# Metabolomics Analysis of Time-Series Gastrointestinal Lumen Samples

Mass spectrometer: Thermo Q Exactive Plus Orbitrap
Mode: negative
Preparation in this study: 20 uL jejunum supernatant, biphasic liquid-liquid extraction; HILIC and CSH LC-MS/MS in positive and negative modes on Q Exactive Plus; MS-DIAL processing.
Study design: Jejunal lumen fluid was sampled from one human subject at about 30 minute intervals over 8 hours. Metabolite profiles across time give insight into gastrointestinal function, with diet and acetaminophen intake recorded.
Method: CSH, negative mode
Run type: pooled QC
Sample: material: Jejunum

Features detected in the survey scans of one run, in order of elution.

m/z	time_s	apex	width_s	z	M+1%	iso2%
826.559	300	2.0e5	3	-	-	-
137.026	300	1.9e5	2	-	-	-
446.355	300	1.4e5	3	-	-	-
568.493	301	2.8e5	4	1	22	-
233.923	301	2.2e5	12	-	-	-
544.449	301	8.1e5	4	1	39	33
483.326	301	4.7e5	8	-	-	-
922.577	301	1.9e5	3	1	58	-
648.369	301	1.3e5	3	-	-	-
286.911	301	4.9e5	7	-	-	-
135.034	301	2.1e5	7	-	-	-
571.468	301	1.4e5	4	-	-	-
199.169	301	1.3e5	3	-	-	-
358.945	301	1.3e5	3	-	-	-
148.112	302	1.6e5	3	-	-	-
208.933	302	8.7e5	8	-	-	-
220.019	302	1.8e5	3	-	-	-
268.900	302	1.7e5	2	-	-	-
559.306	302	1.2e5	3	-	-	-
481.329	303	1.1e6	8	1	43	-
508.348	303	3.2e5	7	-	-	-
370.243	303	2.6e5	6	-	-	-
394.262	303	2.4e5	7	-	-	-
439.282	303	2.3e5	8	1	23	29
866.590	303	1.9e5	3	-	-	-
734.532	303	1.7e5	3	-	-	-
325.183	303	4.0e5	6	-	-	-
311.168	303	3.9e5	7	-	-	-
139.005	304	8.8e5	4	-	-	-
923.497	304	4.2e5	3	1	52	60
913.538	304	4.0e5	4	1	61	-
833.541	304	2.7e5	4	-	-	-
227.201	304	2.1e5	4	-	-	-
212.050	304	2.0e5	8	-	-	-
807.491	304	1.5e5	3	-	-	-
137.026	304	2.2e5	4	-	-	-
126.091	304	1.5e5	5	-	-	-
284.267	304	2.7e5	7	-	-	-
359.152	304	1.8e5	4	-	-	-
449.311	305	5.3e5	8	1	36	-
212.099	305	1.9e5	6	-	-	-
187.388	305	5.9e5	3	2	12	-
187.634	305	4.9e5	3	-	-	-
1500.070	305	3.5e5	2	1	78	-
298.129	305	3.4e5	8	-	-	-
187.639	305	2.8e5	3	-	-	-
817.519	305	2.6e5	3	-	-	-
211.227	305	2.4e5	3	-	-	-
288.030	305	1.7e5	5	-	-	-
187.885	305	1.2e5	3	-	-	-
433.334	306	6.4e5	9	-	-	-
802.559	306	3.5e5	4	1	59	-
419.318	306	3.3e5	10	1	24	-
344.134	306	3.2e5	7	-	-	-
533.405	306	1.1e5	7	-	-	-
269.087	306	1.8e5	3	-	-	-
214.079	307	9.1e5	178	-	-	-
594.509	307	2.3e5	3	-	-	-
157.085	307	2.1e5	2	-	-	-
304.206	307	1.9e5	3	-	-	-
213.136	307	1.9e5	14	-	-	-
577.413	307	1.5e5	9	1	49	-
212.014	307	8.3e5	5	-	-	-
316.103	307	2.6e5	7	-	-	-
287.993	307	1.9e5	8	-	-	-
293.175	308	1.0e6	8	1	24	-
212.055	308	4.1e5	18	-	-	-
393.373	308	3.0e5	4	-	-	-
898.577	308	2.6e5	4	1	57	-
672.414	308	1.4e5	8	-	-	-
857.598	308	1.1e6	4	1	44	-
761.580	308	9.4e5	5	1	40	16
492.361	308	8.5e5	7	-	-	-
449.360	308	8.2e5	3	1	24	-
423.420	308	6.9e5	4	1	23	-
699.631	308	5.8e5	3	1	35	-
552.407	308	5.6e5	3	1	14	-
184.042	308	5.4e5	11	-	-	-
142.019	308	4.7e5	20	-	-	-
541.322	308	3.7e5	3	-	-	-
701.558	308	3.7e5	4	1	63	-
813.718	308	2.6e5	3	1	82	-
235.972	308	2.4e5	4	-	-	-
570.464	308	2.4e5	2	-	-	-
230.048	308	1.8e5	8	-	-	-
434.337	308	1.7e5	7	-	-	-
403.333	308	1.6e5	3	-	-	-
193.899	308	1.6e5	4	-	-	-
559.471	308	1.5e5	4	-	-	-
186.112	308	1.4e5	6	-	-	-
226.090	308	1.4e5	10	-	-	-
331.266	308	1.0e6	4	1	16	-
493.357	308	1.9e5	3	-	-	-
413.362	308	1.8e5	4	-	-	-
198.058	309	2.3e5	4	-	-	-
393.294	309	2.0e5	5	-	-	-
373.313	309	1.4e5	3	-	-	-
445.352	309	5.6e5	5	1	33	-
469.264	309	4.7e5	5	1	35	-
262.020	309	3.0e5	17	-	-	-
